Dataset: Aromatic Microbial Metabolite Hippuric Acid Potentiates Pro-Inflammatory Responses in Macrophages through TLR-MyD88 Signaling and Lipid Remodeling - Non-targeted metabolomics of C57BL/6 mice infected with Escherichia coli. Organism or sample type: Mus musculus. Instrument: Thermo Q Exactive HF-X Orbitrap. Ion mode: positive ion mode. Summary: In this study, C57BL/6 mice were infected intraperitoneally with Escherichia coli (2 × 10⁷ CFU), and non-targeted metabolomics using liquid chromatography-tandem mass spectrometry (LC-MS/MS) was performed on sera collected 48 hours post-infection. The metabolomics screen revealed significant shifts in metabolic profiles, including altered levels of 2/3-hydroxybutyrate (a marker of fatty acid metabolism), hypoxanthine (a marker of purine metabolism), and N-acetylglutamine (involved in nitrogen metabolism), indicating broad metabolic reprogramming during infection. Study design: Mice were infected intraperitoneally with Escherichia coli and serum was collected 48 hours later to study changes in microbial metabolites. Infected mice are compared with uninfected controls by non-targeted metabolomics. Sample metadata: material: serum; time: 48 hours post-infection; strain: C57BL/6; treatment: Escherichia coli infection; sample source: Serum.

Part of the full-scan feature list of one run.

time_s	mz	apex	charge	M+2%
893	176.9762	4.3e5	-	-
895	374.9055	4.0e5	-	-
896	158.9611	1.0e6	-	-
899	118.0866	6.0e6	-	-
901	59.0607	5.5e6	-	-
906	172.1336	2.5e6	-	-
906	176.9763	3.9e5	-	-
909	91.0545	1.3e6	-	-
909	164.0673	3.3e5	-	-
912	172.1336	2.4e6	-	-
913	259.9669	4.1e5	-	-
913	411.9186	3.3e5	-	-
914	394.8921	6.6e5	-	-
916	176.9677	3.8e5	-	-
917	88.0760	5.4e6	-	-
922	149.0238	6.0e6	-	-
922	239.1395	4.0e6	-	-
924	415.9318	3.1e5	-	-
925	253.9650	2.9e5	-	-
926	212.0907	5.2e5	-	-
927	152.1285	2.1e6	-	-
927	123.0406	8.8e5	-	-
929	176.9676	3.6e5	-	-
930	88.0759	5.5e6	-	-
930	188.1762	9.1e5	1	-
933	171.1132	4.7e6	-	-
933	214.0913	3.4e6	-	-
933	212.0898	6.5e5	-	-
934	376.8938	3.4e5	-	-
934	552.8582	3.2e5	-	-
936	236.9385	3.3e5	-	-
938	91.0545	1.3e6	-	-
939	235.9669	6.7e5	-	-
942	118.0866	6.0e6	-	-
942	88.0760	4.9e6	-	-
942	172.1336	2.3e6	-	-
943	194.0851	6.3e6	-	-
943	574.8277	2.7e5	-	-
944	374.9177	2.9e6	1	-
944	152.1285	2.1e6	-	-
944	550.8822	9.9e5	-	-
944	416.8740	3.5e5	-	-
944	276.9311	3.0e5	-	-
946	212.0907	4.3e5	-	-
947	572.8641	8.6e5	-	-
948	396.8998	2.4e6	-	-
948	594.8460	5.8e5	-	-
949	156.0772	6.6e6	-	-
949	128.9538	3.8e6	-	-
949	418.8817	1.7e6	-	-
949	616.8281	4.3e5	-	-
949	638.8100	4.2e5	-	-
950	64.0161	4.5e6	-	-
950	440.8637	1.4e6	-	-
950	462.8456	1.3e6	-	-
950	660.7924	3.2e5	-	-
951	59.0607	2.2e6	-	-
951	62.9820	1.5e6	-	-
951	195.1233	6.1e5	-	-
951	484.8276	4.6e5	-	-
951	546.8282	4.3e5	-	-
951	682.7742	2.9e5	-	-
951	212.0908	2.7e5	-	-
952	104.0709	5.8e6	-	-
952	118.0866	5.5e6	-	-
952	506.8097	2.9e5	-	-
954	62.9820	6.3e6	-	-
955	135.1019	5.4e6	-	-
955	126.0552	2.9e5	-	-
959	256.0594	2.9e5	-	-
960	234.0776	4.7e6	-	-
960	261.1214	3.5e5	-	-
961	106.9718	5.0e6	1	-
961	128.9420	7.4e5	-	-
963	242.9176	6.5e6	-	-
963	88.0759	4.7e6	-	-
963	261.9622	5.8e5	-	-
963	128.9448	5.7e5	-	-
963	663.8484	3.8e5	-	-
963	297.9220	2.7e5	-	-
964	59.0607	2.3e6	-	-
964	392.8458	1.0e6	-	-
964	212.0333	7.3e5	-	-
964	432.8385	5.2e5	-	-
964	168.9421	4.0e5	-	-
964	186.9445	2.9e5	-	-
964	466.8432	2.9e5	-	-
964	234.9122	2.8e5	-	-
965	157.0839	8.0e5	-	-
965	658.7762	5.2e5	-	-
965	654.8305	5.1e5	-	-
965	342.8868	4.3e5	-	-
965	326.8999	3.8e5	-	-
965	235.0808	3.3e5	-	-
965	541.8205	3.1e5	-	-
966	106.9719	6.5e6	1	-
966	358.9191	5.1e6	1	-
966	526.8843	2.6e6	-	-
966	194.0850	1.9e6	-	-
966	508.8476	7.2e5	-	-
966	716.8312	5.8e5	-	-
966	168.9507	4.7e5	-	-
966	168.9428	4.7e5	-	-
966	370.8640	4.1e5	-	-
966	435.8559	3.9e5	-	-
966	393.8649	3.8e5	-	-
966	674.8395	3.6e5	-	-
966	578.8474	2.8e5	-	-
966	612.8391	2.8e5	-	-
967	212.9363	5.2e6	1	-
967	486.8397	3.5e6	1	-
967	286.8814	2.7e6	-	-
967	252.9288	2.3e6	-	-
967	552.8116	2.1e6	-	-
967	402.8831	2.1e6	-	-
967	424.8650	2.0e6	-	-
967	326.8739	1.4e6	-	-
967	486.8655	1.4e6	-	-
967	442.9017	1.4e6	-	-
967	548.8662	1.2e6	1	-
967	632.8486	1.2e6	-	-
967	610.8667	8.1e5	-	-
967	530.8296	7.4e5	-	-
967	570.8481	7.4e5	-	-
967	147.9985	7.0e5	-	-
967	58.7286	4.9e5	-	-
967	676.8126	4.4e5	-	-
967	694.8490	4.2e5	-	-
967	58.7291	4.1e5	-	-
967	494.8650	3.9e5	-	-
967	68.7265	3.5e5	-	-
967	590.8573	3.1e5	-	-
967	698.7945	2.8e5	-	-
967	68.7271	2.7e5	-	-
967	335.1259	2.7e5	-	-
968	105.0426	5.9e6	1	-
968	264.8995	4.6e6	-	-
968	208.9390	4.3e6	-	-
968	380.9010	4.1e6	-	-
968	464.8837	1.3e6	1	-
968	173.0789	9.9e5	-	-
968	592.8044	8.5e5	-	-
968	358.8932	6.8e5	-	-
968	410.8824	5.6e5	-	-
968	314.9032	5.5e5	-	-
968	592.8300	5.1e5	-	-
968	217.1050	5.1e5	-	-
968	614.8120	5.1e5	-	-
968	636.7943	5.0e5	-	-
968	239.0894	3.3e5	-	-
968	413.8609	3.2e5	-	-
968	218.1109	2.7e5	-	-
969	84.9115	8.7e5	-	-
969	79.9899	8.3e5	-	-
969	104.0086	5.7e5	-	-
969	348.8818	5.0e5	-	-
969	275.9401	2.7e5	-	-
970	128.9580	8.6e5	-	-
970	128.9600	4.1e5	-	-
970	621.8575	4.0e5	-	-
970	216.0670	3.8e5	-	-
970	234.9256	3.2e5	-	-
972	128.9591	5.5e5	-	-
973	105.0427	5.1e6	-	-
973	462.8210	1.4e6	-	-
973	128.9424	7.1e5	-	-
973	648.8228	2.7e5	-	-
974	396.8492	2.0e6	-	-
974	396.8751	7.4e5	-	-
974	502.8137	5.5e5	-	-
974	568.7858	4.4e5	-	-
974	440.8391	4.1e5	-	-
974	418.8570	3.3e5	-	-
975	356.8565	3.5e6	1	5
975	312.8926	1.7e6	-	-
975	334.8745	1.4e6	-	-
975	80.9540	1.3e6	-	-
975	374.8931	8.0e5	-	-
975	224.9129	7.7e5	-	-
975	542.8582	6.1e5	-	-
975	342.8479	3.5e5	-	-
976	118.0866	5.2e6	-	-
976	149.0238	4.9e6	-	-
976	290.9106	1.4e6	-	-
976	228.9103	1.2e6	-	-
976	412.8232	1.1e6	-	-
976	478.7952	6.9e5	-	-
976	302.8553	6.1e5	-	-
976	268.9027	5.3e5	-	-
976	518.7879	4.9e5	-	-
976	308.8569	3.7e5	-	-
976	458.8756	2.9e5	-	-
977	114.0917	5.0e6	-	-
977	122.0815	3.7e6	-	-
977	306.8587	3.1e6	-	-
977	194.0851	2.9e6	-	-
977	106.9719	2.7e6	-	-
977	258.8915	1.8e6	-	-
977	372.8305	1.7e6	-	-
977	280.8735	1.3e6	-	-
977	350.8486	6.5e5	-	-
977	86.9089	5.2e5	-	-
977	412.8491	3.8e5	-	-
977	558.8322	2.8e5	-	-
977	308.8827	2.8e5	-	-
978	266.8662	5.1e6	-	-
978	104.0709	3.5e6	-	-
978	122.9458	2.6e6	-	-
978	306.8846	1.0e6	-	-
978	328.8666	8.6e5	-	-
978	268.8643	6.9e5	-	-
978	428.7971	6.2e5	-	-
978	494.7692	4.0e5	-	-
978	390.8669	3.4e5	-	-
978	358.8220	3.0e5	-	-
979	200.8944	6.7e6	-	-
979	79.9899	5.9e6	-	-
979	236.9096	3.1e6	-	-
979	322.8326	1.8e6	-	-
979	202.8925	9.5e5	-	-
979	388.8045	9.2e5	-	-
979	244.8843	7.6e5	-	-
979	444.7711	4.1e5	-	-
979	318.8294	3.6e5	-	-
979	366.8226	3.1e5	-	-
979	510.7431	2.8e5	-	-
981	178.8739	3.9e6	-	-
981	282.8401	3.6e6	1	20
981	296.8474	7.2e5	-	-
981	404.7785	7.2e5	-	-
981	344.8405	6.0e5	-	-
981	324.8307	3.6e5	-	-
982	274.8654	1.6e6	-	-
982	338.8066	1.3e6	-	-
982	334.8032	3.4e5	-	-
982	460.7451	3.3e5	-	-
983	216.8684	4.3e6	-	-
983	64.0160	4.3e6	-	-
983	322.8586	1.1e6	-	-
983	218.8665	8.0e5	-	-
983	360.8145	6.6e5	-	-
983	260.8582	6.6e5	-	-
983	420.7524	5.4e5	-	-
983	340.8048	3.3e5	-	-
983	382.7965	3.3e5	-	-
984	194.0851	3.4e6	-	-
984	298.8141	3.1e6	-	-
984	300.8122	8.0e5	-	-
984	312.8213	7.0e5	-	-
984	422.8150	3.4e5	-	-
985	398.7705	3.1e5	-	-
986	59.0607	2.1e6	-	-
986	354.7806	9.0e5	-	-
986	140.9179	7.6e5	-	-
987	138.9199	5.9e6	-	-
987	232.8423	2.3e6	-	-
987	81.9881	8.2e5	-	-
987	340.8308	5.8e5	-	-
987	436.7265	5.1e5	-	-
987	372.7527	3.8e5	-	-
987	356.7787	3.7e5	-	-
987	278.8301	3.5e5	-	-
988	290.8394	2.2e6	-	-
988	338.8326	1.9e6	-	-
988	243.9812	1.4e6	1	12
988	238.8762	1.1e6	-	-
988	276.8322	1.1e6	-	-
988	370.7546	9.9e5	-	-
988	316.7862	9.6e5	-	-
988	376.7885	7.8e5	-	-
988	180.8720	6.2e5	-	-
988	438.7891	5.3e5	-	-
988	476.7451	3.3e5	-	-
988	414.7444	3.2e5	-	-
988	98.9261	3.2e5	-	-
988	351.0999	3.1e5	1	-
990	118.0866	4.8e6	-	-
990	314.7880	2.6e6	-	-
990	328.7953	8.4e5	-	-
990	254.8816	6.6e5	-	-
990	234.8405	5.8e5	-	-
990	452.7003	3.6e5	-	-
990	638.7019	3.1e5	-	-
991	252.8835	4.6e6	-	-
991	194.0851	3.6e6	-	-
991	171.1133	3.3e6	-	-
991	198.9233	6.7e5	-	-
991	277.0954	6.3e5	-	-
991	292.8375	5.1e5	-	-
991	216.9258	4.7e5	-	-
991	378.7867	3.2e5	-	-
991	210.0896	2.8e5	-	-
992	104.0709	3.9e6	-	-
993	232.0410	9.4e5	-	-
993	288.0073	3.7e5	-	-
993	176.8722	3.6e5	-	-
993	390.7957	3.5e5	-	-
996	118.0866	5.4e6	-	-
996	88.0760	4.4e6	-	-
997	212.0992	7.8e5	-	-
997	366.7513	3.1e5	-	-
1000	79.9900	2.9e6	-	-
1000	350.7773	3.4e5	-	-
1001	194.0851	5.2e6	-	-
1001	114.0917	4.8e6	-	-
1001	171.1133	3.8e6	-	-
1002	59.0607	2.0e6	-	-
1002	488.7857	3.7e5	-	-
1003	149.0238	5.6e6	-	-
1004	214.9276	4.3e6	-	-
1004	450.8296	6.1e5	-	-
1004	466.8037	4.0e5	-	-
1005	122.0815	5.1e6	-	-
1005	236.9096	2.1e6	-	-
1005	428.8477	6.1e5	-	-
1005	296.8474	4.3e5	-	-
1005	472.8118	3.3e5	-	-
1007	135.1019	4.8e6	-	-
1007	258.8915	6.7e5	-	-
1007	390.8916	5.8e5	-	-
1007	212.0897	3.8e5	-	-
1008	156.0772	2.8e6	-	-
1008	412.8737	9.2e5	-	-
1008	176.9670	3.0e5	-	-
1009	234.0776	8.2e5	-	-
1011	149.0238	5.9e6	-	-
1011	434.8558	4.9e5	-	-
1012	122.0815	6.3e6	-	-
1012	171.1132	4.3e6	-	-
1012	59.0607	1.9e6	-	-
1012	588.8382	3.0e5	-	-
1013	220.9356	1.5e6	-	-
1013	242.9176	4.3e5	-	-
1013	418.8817	3.5e5	-	-
1015	194.0851	6.4e6	-	-
1017	396.8997	1.2e6	-	-
1018	172.1336	2.1e6	-	-
1018	572.8641	4.7e5	-	-
1019	196.0026	2.7e5	-	-
1021	59.0607	2.1e6	-	-
1023	88.0759	4.8e6	-	-
1023	61.0400	1.8e6	-	-
1023	176.9760	3.0e5	-	-
1024	172.1336	2.1e6	-	-
1028	176.9753	2.9e5	-	-
1029	149.0238	6.3e6	-	-
1029	118.0866	5.5e6	-	-
1031	194.0851	6.7e6	-	-
1032	212.0897	5.5e5	-	-
1033	91.0545	1.5e6	-	-
1034	114.0917	5.3e6	-	-
1034	152.1285	1.7e6	-	-
1034	61.0400	1.7e6	-	-
1035	172.1337	2.2e6	-	-
1036	198.9537	6.6e6	-	-
1037	118.0866	5.3e6	-	-
1040	212.0903	6.4e5	-	-
1040	176.9674	3.5e5	-	-
1042	122.0815	6.6e6	-	-
1042	118.0866	5.5e6	-	-
1042	88.0760	4.8e6	-	-
1042	217.9983	1.5e6	-	-
1044	59.0607	1.9e6	-	-
1044	152.1285	1.6e6	-	-
1046	118.0866	5.7e6	-	-
1046	239.1395	4.2e6	-	-
1048	374.9178	2.3e6	-	-
1048	176.9761	3.5e5	-	-
1049	177.9750	4.4e5	-	-
1051	135.1020	4.4e6	-	-
1051	214.0914	3.4e6	-	-
1052	149.0238	6.1e6	-	-
1058	176.9678	3.5e5	-	-
1060	195.1232	5.6e5	-	-
1061	61.0400	1.6e6	-	-
1064	396.8878	2.8e5	-	-
1065	118.0866	5.5e6	-	-
1065	88.0760	4.8e6	-	-
1065	59.0608	1.8e6	-	-
1065	156.0772	8.0e5	-	-
1066	171.1133	4.9e6	-	-
1066	550.8822	9.6e5	-	-
1066	220.1827	2.9e5	-	-
1071	195.1233	5.5e5	-	-
1071	126.0553	3.0e5	-	-
1075	190.1079	1.4e6	-	-
1075	213.0954	5.3e5	-	-
1075	195.1233	4.7e5	-	-
1076	88.0760	4.8e6	-	-
1076	172.1337	2.0e6	-	-
1076	61.0400	1.7e6	-	-
1076	152.1286	1.5e6	-	-
1076	254.9491	3.8e5	-	-
1079	122.0816	6.3e6	-	-
1079	214.0914	3.6e6	-	-
1079	217.1076	2.6e6	-	-
1079	158.9611	7.8e5	-	-
1079	199.9877	3.1e5	-	-
1079	144.0660	3.0e5	-	-
1081	118.0866	5.7e6	1	-
